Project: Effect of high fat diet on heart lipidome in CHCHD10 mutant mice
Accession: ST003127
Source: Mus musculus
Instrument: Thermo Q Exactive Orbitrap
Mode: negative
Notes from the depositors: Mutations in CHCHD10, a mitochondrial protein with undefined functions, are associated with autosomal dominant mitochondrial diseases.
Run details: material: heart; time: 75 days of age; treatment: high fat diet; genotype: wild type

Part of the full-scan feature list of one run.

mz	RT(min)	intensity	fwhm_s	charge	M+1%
362.7489	22.85	2.8e5	9	-	-
1549.9014	22.85	1.0e5	9	-	-
459.3268	22.85	8.8e4	50	-	-
474.2853	22.85	7.7e4	12	-	-
737.4942	22.87	5.8e5	8	2	94
1450.2746	22.87	1.3e5	9	-	-
1449.5724	22.87	9.2e4	9	-	-
1488.9330	22.87	8.3e4	10	-	-
833.4728	22.89	2.6e5	20	1	42
369.0013	22.89	1.1e5	12	-	-
369.2523	22.89	9.0e4	10	-	-
309.1705	22.89	8.5e4	12	-	-
1072.7958	22.89	7.2e4	9	-	-
632.8860	22.89	6.5e4	20	-	-
801.8070	22.91	2.4e5	10	1	52
1477.1512	22.91	1.3e5	6	-	-
917.8904	22.91	7.5e4	10	1	68
750.5006	22.91	7.4e4	8	-	-
407.2816	22.91	7.3e4	41	-	-
582.5295	22.91	5.2e4	16	-	-
694.9944	22.93	4.5e5	173	1	38
1438.9850	22.93	3.9e5	9	-	-
451.2914	22.93	6.0e4	11	-	-
698.6571	22.93	5.6e4	7	-	-
708.6511	22.95	4.9e5	9	1	40
293.1761	22.95	4.6e5	205	1	23
740.6768	22.95	1.0e5	7	1	50
1465.9699	22.97	4.9e5	233	-	-
473.2822	22.97	2.1e5	38	-	-
453.2872	22.97	1.2e5	51	-	-
859.4894	22.97	1.0e5	18	-	-
666.6403	22.97	6.0e4	8	-	-
725.6424	22.97	5.4e4	6	-	-
692.0012	22.99	6.8e5	313	-	-
691.0018	22.99	6.2e5	310	-	-
1437.9783	22.99	4.7e5	12	-	-
690.0047	22.99	2.5e5	96	-	-
1431.9720	22.99	2.4e5	12	1	88
1466.9931	22.99	2.0e5	9	-	-
689.0051	22.99	1.2e5	64	-	-
